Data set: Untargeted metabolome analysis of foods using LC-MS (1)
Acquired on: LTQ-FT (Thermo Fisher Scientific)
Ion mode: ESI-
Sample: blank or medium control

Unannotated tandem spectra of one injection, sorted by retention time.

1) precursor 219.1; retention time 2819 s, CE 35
mz:
201.1, 175.0, 201.9
relative abundance:
999, 71, 35

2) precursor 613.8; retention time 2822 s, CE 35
mz:
595.9, 440.5, 567.5, 551.1, 408.4, 570.0, 610.7, 568.4, 594.9, 478.1, 441.6, 517.7, 521.4, 592.3, 584.7, 529.3, 203.1, 604.2, 510.7, 614.0
relative abundance:
999, 754, 727, 498, 418, 415, 406, 391, 252, 244, 244, 230, 217, 202, 177, 150, 137, 127, 118, 66

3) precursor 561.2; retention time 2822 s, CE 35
mz:
542.9, 551.9, 524.5, 515.2, 478.0, 461.3, 444.1, 538.0, 510.7, 401.4, 511.9, 287.1, 496.9, 301.1, 485.2, 499.2, 544.0, 465.3, 472.0, 487.0, 447.0, 397.3
relative abundance:
999, 470, 389, 350, 290, 269, 265, 245, 179, 109, 108, 104, 87, 80, 78, 70, 67, 59, 55, 47, 43, 41

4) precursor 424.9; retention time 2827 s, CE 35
mz:
379.2, 407.2, 357.1, 381.1, 387.4, 365.3, 383.4, 362.1, 320.2, 312.0, 416.9, 363.2, 279.1, 267.0, 382.2, 133.0, 378.2, 323.9, 353.8, 336.5, 409.0, 394.4
relative abundance:
999, 491, 427, 426, 318, 312, 263, 231, 215, 143, 138, 128, 118, 108, 84, 80, 78, 72, 67, 64, 62, 59

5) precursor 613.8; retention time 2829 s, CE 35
mz:
567.0, 548.9, 568.0, 540.0, 411.0, 595.8, 596.4, 556.1, 583.0, 571.9, 295.3, 522.0, 569.4, 594.9, 539.1, 605.3, 570.5, 530.4, 557.6, 357.3, 583.8
relative abundance:
999, 616, 565, 530, 467, 459, 419, 419, 360, 308, 227, 217, 210, 189, 184, 182, 167, 162, 123, 112, 86

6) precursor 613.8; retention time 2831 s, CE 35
mz:
565.0, 595.3, 590.8, 551.2, 577.0, 596.2, 362.0, 567.6, 357.3, 545.3, 605.3, 419.0, 293.6, 556.0, 528.9, 429.4, 571.1, 573.0, 450.6, 457.0, 570.0, 549.9
relative abundance:
999, 765, 580, 439, 342, 311, 306, 290, 216, 205, 204, 111, 109, 103, 96, 92, 74, 65, 65, 61, 57, 35

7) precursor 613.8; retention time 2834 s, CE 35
mz:
595.9, 578.6, 581.4, 586.2, 528.3, 567.7, 525.1, 555.1, 488.1, 338.8, 604.4, 532.9, 597.2, 542.8, 479.1, 566.9, 569.6, 550.4, 505.7, 568.4, 559.1, 276.4
relative abundance:
999, 753, 541, 499, 479, 342, 338, 327, 265, 257, 254, 247, 244, 243, 211, 207, 200, 188, 179, 147, 145, 127

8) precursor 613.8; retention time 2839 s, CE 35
mz:
566.7, 596.2, 546.1, 570.4, 517.3, 529.1, 459.2, 479.0, 598.1, 590.9, 518.1, 585.5, 613.9, 521.8, 415.1, 476.8, 594.1, 549.2, 568.1, 427.2
relative abundance:
999, 972, 799, 751, 683, 630, 516, 494, 431, 425, 347, 312, 285, 275, 271, 262, 249, 189, 162, 135

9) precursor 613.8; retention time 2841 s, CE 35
mz:
566.8, 567.5, 589.7, 595.8, 604.9, 318.8, 483.9, 510.5, 594.5, 572.5, 565.1, 591.0, 435.3, 496.2, 330.9, 568.4, 517.3, 593.8, 569.6, 468.4
relative abundance:
999, 830, 582, 567, 320, 309, 262, 221, 169, 165, 148, 125, 105, 91, 85, 82, 70, 48, 47, 44

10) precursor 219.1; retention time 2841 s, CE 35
mz:
201.1, 202.0, 175.1, 203.3
relative abundance:
999, 27, 27, 23

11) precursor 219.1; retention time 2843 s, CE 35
mz:
201.0, 201.8, 203.2, 182.9
relative abundance:
999, 23, 21, 20

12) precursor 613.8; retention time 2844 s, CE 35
mz:
596.0, 577.5, 517.2, 530.2, 584.4, 473.3, 539.8, 460.9, 567.7, 496.0, 568.5, 614.1, 400.0, 468.0, 582.1, 546.3, 471.9, 433.0, 418.3, 276.3, 549.2, 380.1
relative abundance:
999, 771, 638, 592, 424, 369, 221, 215, 194, 150, 130, 116, 111, 101, 99, 97, 97, 85, 77, 74, 69, 63

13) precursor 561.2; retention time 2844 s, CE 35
mz:
515.0, 542.8, 498.6, 552.6, 517.8, 354.2, 561.0, 518.5, 465.3, 532.3, 543.4, 468.2, 481.1, 211.0, 538.5, 244.1, 489.9, 386.1, 499.9, 438.8, 429.4, 524.4
relative abundance:
999, 699, 453, 436, 364, 299, 294, 290, 273, 273, 256, 204, 171, 169, 115, 111, 109, 107, 99, 98, 96, 51

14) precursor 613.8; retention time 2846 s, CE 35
mz:
596.9, 596.0, 568.8, 535.5, 570.0, 590.0, 290.0, 567.0, 567.9, 595.0, 283.0, 573.0, 407.4, 592.6, 551.1, 327.1, 252.2, 604.9, 578.1, 384.2, 545.3, 512.4
relative abundance:
999, 638, 490, 459, 446, 438, 424, 406, 374, 371, 250, 245, 229, 219, 196, 174, 157, 126, 112, 112, 102, 92

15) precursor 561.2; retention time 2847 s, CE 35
mz:
543.2, 514.8, 538.3, 493.1, 515.7, 551.8, 539.0, 455.2, 312.1, 544.0, 486.8, 530.8, 425.9, 521.8, 387.4, 465.5, 415.2, 362.9, 296.9, 500.1, 474.9
relative abundance:
999, 392, 316, 217, 186, 166, 157, 142, 116, 112, 105, 82, 82, 77, 74, 65, 63, 59, 46, 33, 30

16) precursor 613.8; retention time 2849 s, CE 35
mz:
595.0, 567.2, 568.2, 605.5, 451.0, 494.3, 550.4, 595.6, 525.7, 585.8, 613.4, 541.9, 524.9, 572.9, 580.5, 398.1, 570.1, 596.5
relative abundance:
999, 796, 598, 419, 372, 300, 287, 260, 227, 207, 148, 141, 128, 107, 93, 81, 76, 69

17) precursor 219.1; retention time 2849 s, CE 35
mz:
201.0, 175.0, 201.9, 202.9
relative abundance:
999, 41, 39, 21

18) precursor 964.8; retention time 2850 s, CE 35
mz:
890.9, 942.9, 915.3, 935.7
relative abundance:
999, 713, 359, 241

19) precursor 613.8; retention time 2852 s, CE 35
mz:
567.2, 595.2, 574.8, 569.8, 568.1, 577.4, 568.8, 604.8, 381.3, 339.5, 518.1, 321.2, 584.6, 599.5, 613.7, 611.0, 583.1, 539.5, 596.2, 570.9, 303.4, 540.2
relative abundance:
999, 736, 488, 475, 408, 370, 349, 348, 291, 278, 250, 225, 214, 202, 161, 161, 141, 139, 129, 104, 94, 87

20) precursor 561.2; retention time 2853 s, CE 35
mz:
537.9, 530.5, 515.7, 542.8, 541.5, 539.0, 514.8, 404.2, 551.9, 517.9, 531.4, 480.9, 369.2, 498.4, 387.0, 517.3, 560.9, 543.4, 413.3, 544.2, 525.0, 283.3
relative abundance:
999, 582, 571, 567, 559, 550, 534, 422, 339, 332, 258, 243, 230, 222, 191, 184, 174, 168, 158, 145, 139, 118

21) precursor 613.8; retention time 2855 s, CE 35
mz:
595.3, 567.7, 356.9, 549.2, 572.2, 551.1, 577.3, 582.0, 556.8, 603.7, 594.5, 568.8, 599.1, 551.8, 452.3, 596.1, 593.8, 287.1, 464.3, 579.8, 455.3, 434.8
relative abundance:
999, 454, 271, 257, 215, 204, 183, 153, 148, 136, 133, 112, 101, 91, 84, 81, 74, 66, 57, 48, 48, 33

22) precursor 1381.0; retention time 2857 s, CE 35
mz:
1319.1
relative abundance:
999

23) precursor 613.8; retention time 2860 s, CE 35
mz:
558.9, 594.3, 595.9, 546.0, 594.9, 591.5, 512.3, 578.1, 611.6, 552.7, 570.1, 566.9, 371.3, 577.1, 451.6, 426.3, 548.7, 271.3, 593.3, 551.0, 559.7, 341.4
relative abundance:
999, 844, 831, 559, 542, 483, 442, 439, 431, 430, 402, 370, 346, 330, 299, 297, 282, 265, 227, 223, 213, 209

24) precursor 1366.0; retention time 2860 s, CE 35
mz:
928.7
relative abundance:
999

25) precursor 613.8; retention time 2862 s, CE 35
mz:
517.9, 567.1, 590.0, 532.2, 595.5, 545.2, 602.8, 516.8, 594.6, 578.5, 499.4, 478.2, 393.5, 539.2, 540.3, 541.1, 604.3, 568.0, 297.1, 439.3, 584.5, 408.1
relative abundance:
999, 669, 523, 453, 347, 266, 256, 204, 189, 181, 126, 111, 104, 97, 90, 89, 75, 74, 66, 64, 59, 59

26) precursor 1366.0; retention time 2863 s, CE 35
mz:
1345.8
relative abundance:
999

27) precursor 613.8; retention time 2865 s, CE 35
mz:
595.2, 567.9, 604.2, 596.2, 551.7, 526.3, 586.4, 444.9, 566.8, 463.0, 499.6, 517.2, 353.3, 455.8, 493.6, 485.3, 569.8, 538.6
relative abundance:
999, 735, 571, 562, 545, 491, 456, 368, 345, 297, 270, 267, 256, 212, 173, 149, 132, 105

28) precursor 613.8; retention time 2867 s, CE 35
mz:
568.0, 604.9, 566.9, 575.7, 569.3, 545.9, 595.8, 546.6, 549.7, 586.6, 362.9, 603.8, 570.0, 345.3, 576.6, 522.2, 427.8, 597.5, 551.1
relative abundance:
999, 673, 398, 321, 281, 267, 243, 219, 216, 205, 199, 187, 155, 144, 135, 126, 117, 117, 99

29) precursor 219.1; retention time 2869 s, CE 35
mz:
201.0, 175.1
relative abundance:
999, 43

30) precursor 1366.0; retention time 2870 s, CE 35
mz:
1271.7, 1356.9
relative abundance:
999, 973

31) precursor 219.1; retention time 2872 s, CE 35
mz:
201.0, 203.2, 201.8
relative abundance:
999, 34, 30

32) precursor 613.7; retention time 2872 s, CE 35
mz:
594.7, 533.4, 570.2, 567.5, 558.1, 590.1, 395.0, 577.7, 516.4, 518.8, 319.0, 501.2, 465.4, 467.3, 481.1, 603.9, 595.7, 531.5, 521.7, 484.0, 401.1, 572.8
relative abundance:
999, 449, 442, 417, 291, 243, 220, 202, 174, 174, 159, 157, 136, 132, 127, 115, 111, 109, 104, 104, 83, 65

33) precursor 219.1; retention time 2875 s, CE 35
mz:
201.1, 175.0, 203.2, 201.9
relative abundance:
999, 38, 29, 22

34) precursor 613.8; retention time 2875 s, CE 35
mz:
567.8, 595.0, 595.8, 567.1, 517.3, 577.1, 569.2, 583.5, 586.2, 370.5, 255.0, 579.4, 551.3, 555.3, 578.8, 494.0, 581.1, 597.6
relative abundance:
999, 821, 623, 478, 430, 419, 274, 243, 226, 210, 193, 129, 117, 116, 100, 93, 78, 77

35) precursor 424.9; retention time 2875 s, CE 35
mz:
406.9, 381.1, 416.2, 425.2, 365.1, 379.2, 380.1, 376.7, 388.1, 349.3, 316.5, 378.0, 309.3, 272.2, 407.5, 409.1, 340.8, 295.3, 335.1, 313.2, 374.8, 221.1
relative abundance:
999, 904, 539, 444, 427, 419, 406, 378, 347, 337, 309, 305, 290, 276, 245, 219, 198, 189, 189, 165, 154, 143

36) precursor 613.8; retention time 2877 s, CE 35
mz:
604.8, 499.4, 596.2, 595.4, 583.3, 590.5, 585.7, 523.4, 567.0, 588.8, 493.4, 536.8, 607.9, 581.8, 516.3, 513.2, 517.7, 479.0, 486.1, 587.5, 567.7, 598.9
relative abundance:
999, 376, 248, 230, 191, 189, 145, 142, 141, 139, 137, 130, 130, 122, 92, 79, 74, 67, 55, 55, 48, 40

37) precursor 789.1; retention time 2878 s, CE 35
mz:
557.0, 771.4, 751.8, 729.1, 765.3, 748.1, 756.6, 757.5, 724.5, 735.1, 753.1, 682.8, 703.0, 654.6, 672.4, 769.7
relative abundance:
999, 753, 549, 422, 402, 384, 338, 298, 223, 163, 141, 123, 108, 97, 96, 69

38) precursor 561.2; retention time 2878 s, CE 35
mz:
489.0, 543.3, 542.7, 523.0, 515.3, 541.5, 501.0, 499.9, 513.5, 525.4, 465.1, 424.9, 540.6, 521.0, 323.1, 486.6, 518.4, 447.1, 497.1
relative abundance:
999, 588, 571, 550, 504, 425, 417, 317, 249, 245, 225, 224, 208, 201, 197, 133, 113, 108, 88

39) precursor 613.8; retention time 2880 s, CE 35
mz:
567.1, 595.6, 604.9, 581.5, 568.0, 569.8, 558.5, 562.1, 548.9, 486.9, 511.6, 545.6, 544.9, 456.3, 485.1, 553.9, 331.4
relative abundance:
999, 499, 465, 355, 267, 213, 188, 185, 163, 143, 133, 128, 126, 115, 87, 80, 77

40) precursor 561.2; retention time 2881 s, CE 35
mz:
542.8, 539.7, 515.3, 520.1, 451.1, 531.6, 525.3, 487.0, 543.6, 414.1, 382.0, 456.0, 488.0, 517.4, 493.2, 514.4, 447.3, 445.4, 448.1, 498.1, 472.2, 465.4
relative abundance:
999, 401, 386, 250, 170, 156, 150, 149, 149, 137, 129, 124, 118, 116, 106, 104, 104, 97, 95, 93, 92, 88

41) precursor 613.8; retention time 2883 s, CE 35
mz:
602.0, 567.5, 529.8, 485.1, 593.8, 568.9, 585.5, 595.3, 524.6, 561.6, 478.8, 571.0, 548.0, 596.3, 586.9, 383.0, 442.2, 551.8, 376.1, 557.0, 605.6, 451.3
relative abundance:
999, 906, 534, 402, 376, 295, 273, 251, 247, 240, 223, 215, 182, 149, 133, 129, 129, 122, 109, 105, 103, 91

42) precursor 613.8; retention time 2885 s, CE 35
mz:
592.2, 596.0, 567.6, 577.3, 568.8, 590.8, 583.5, 604.5, 590.2, 531.8, 555.0, 582.2, 546.3, 594.8, 538.3, 550.5, 421.0, 465.4, 569.9, 535.1, 467.9, 471.3
relative abundance:
999, 851, 691, 451, 445, 437, 372, 352, 285, 246, 245, 186, 181, 132, 120, 111, 96, 86, 77, 72, 68, 63

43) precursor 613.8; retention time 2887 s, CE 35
mz:
595.9, 521.3, 568.0, 605.5, 567.3, 329.1, 577.1, 546.0, 591.2, 560.9, 553.9, 441.0, 597.0, 569.0, 548.9, 606.8, 271.0, 589.9, 585.4, 321.4, 246.2
relative abundance:
999, 767, 685, 522, 509, 437, 372, 358, 323, 275, 249, 230, 223, 182, 167, 146, 100, 94, 89, 65, 65

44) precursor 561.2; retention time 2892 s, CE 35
mz:
515.0, 543.1, 538.6, 551.6, 537.8, 526.6, 530.8, 515.8, 497.2, 518.9, 544.0, 494.1, 443.4, 306.2, 221.4, 469.0, 486.3, 406.8, 488.5, 315.1, 499.3, 525.2
relative abundance:
999, 946, 737, 670, 468, 401, 293, 281, 228, 208, 193, 178, 177, 175, 166, 161, 117, 89, 66, 60, 50, 43

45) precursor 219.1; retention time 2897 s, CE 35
mz:
201.1, 174.9, 203.0
relative abundance:
999, 66, 25

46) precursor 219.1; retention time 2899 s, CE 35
mz:
201.1, 175.1
relative abundance:
999, 28

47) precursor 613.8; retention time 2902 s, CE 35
mz:
596.2, 566.1, 594.5, 567.2, 583.0, 595.5, 568.4, 505.1, 429.2, 188.0, 353.4, 583.8, 570.6, 394.4, 540.5, 470.9, 524.2, 538.0, 517.2, 576.9, 515.0, 371.9
relative abundance:
999, 883, 838, 724, 680, 659, 635, 578, 465, 343, 343, 318, 300, 296, 235, 223, 206, 186, 170, 144, 124, 115

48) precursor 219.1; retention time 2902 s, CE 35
mz:
201.1, 175.0, 201.9
relative abundance:
999, 38, 22

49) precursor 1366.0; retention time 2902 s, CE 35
mz:
1106.2, 1206.2
relative abundance:
999, 862

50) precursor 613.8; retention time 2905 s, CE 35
mz:
595.1, 581.1, 596.8, 504.0, 604.9, 591.0, 570.1, 613.8, 517.1, 425.3, 329.3, 204.3, 369.9, 569.1, 567.9, 550.0, 465.2, 590.3, 584.1, 518.4, 444.5, 515.4
relative abundance:
999, 424, 412, 331, 317, 231, 216, 205, 183, 160, 128, 125, 122, 117, 108, 107, 103, 68, 65, 59, 56, 38

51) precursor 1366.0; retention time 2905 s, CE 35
mz:
903.4
relative abundance:
999

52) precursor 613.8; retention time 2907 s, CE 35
mz:
595.1, 567.0, 613.8, 604.5, 580.9, 595.8, 590.7, 541.4, 532.9, 542.9, 445.8, 523.9, 567.8, 571.2, 500.1, 371.3, 546.4, 325.2, 512.3, 277.1, 389.1
relative abundance:
999, 945, 593, 511, 372, 311, 290, 285, 208, 193, 160, 142, 123, 122, 121, 118, 116, 99, 89, 82, 77

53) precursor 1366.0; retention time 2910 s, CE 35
mz:
1206.0
relative abundance:
999

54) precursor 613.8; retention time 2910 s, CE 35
mz:
567.4, 568.1, 599.4, 483.2, 594.9, 577.6, 495.0, 586.2, 338.3, 521.9, 570.2, 386.2, 604.0, 525.9, 458.9, 595.8, 480.1, 332.2, 433.6
relative abundance:
999, 589, 536, 492, 373, 342, 333, 301, 245, 244, 220, 148, 138, 122, 116, 116, 111, 108, 93

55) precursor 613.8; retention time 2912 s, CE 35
mz:
595.1, 548.8, 585.0, 567.8, 482.3, 566.8, 570.2, 577.4, 605.4, 596.6, 525.2, 541.5, 521.4, 569.0, 581.7, 355.0, 595.7, 554.7, 500.2
relative abundance:
999, 595, 359, 357, 320, 283, 240, 240, 204, 197, 179, 174, 140, 131, 115, 113, 102, 98, 96

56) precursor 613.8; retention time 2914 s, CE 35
mz:
575.4, 568.1, 567.3, 595.9, 545.1, 580.4, 595.0, 605.0, 559.8, 299.3, 406.6, 540.5, 490.3, 596.9, 510.2, 359.2, 570.3, 524.7, 551.9, 517.4, 614.1
relative abundance:
999, 933, 810, 762, 575, 498, 489, 470, 318, 294, 259, 232, 213, 175, 172, 159, 151, 135, 122, 120, 111

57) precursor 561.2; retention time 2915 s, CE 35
mz:
542.9, 514.8, 487.0, 464.8, 517.6, 551.6, 498.0, 501.2, 543.7, 429.6, 516.9, 533.9, 357.2, 525.2, 499.1, 472.0, 494.0
relative abundance:
999, 339, 324, 218, 199, 199, 184, 171, 112, 105, 90, 76, 71, 61, 59, 40, 24

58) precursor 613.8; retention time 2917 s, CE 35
mz:
605.4, 558.4, 604.7, 595.2, 473.2, 539.6, 353.6, 590.4, 534.8, 597.2, 567.2, 556.8, 572.6, 408.0, 583.3, 510.7, 581.4, 554.0, 559.2, 550.3, 271.1, 381.5
relative abundance:
999, 690, 489, 481, 316, 305, 292, 280, 199, 198, 194, 174, 163, 157, 154, 146, 131, 129, 128, 114, 89, 62

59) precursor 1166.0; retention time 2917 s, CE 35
mz:
1006.0, 1147.5, 906.1, 1047.2
relative abundance:
999, 206, 109, 42

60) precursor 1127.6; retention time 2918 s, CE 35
mz:
1029.6, 1039.6, 1109.7
relative abundance:
999, 256, 190
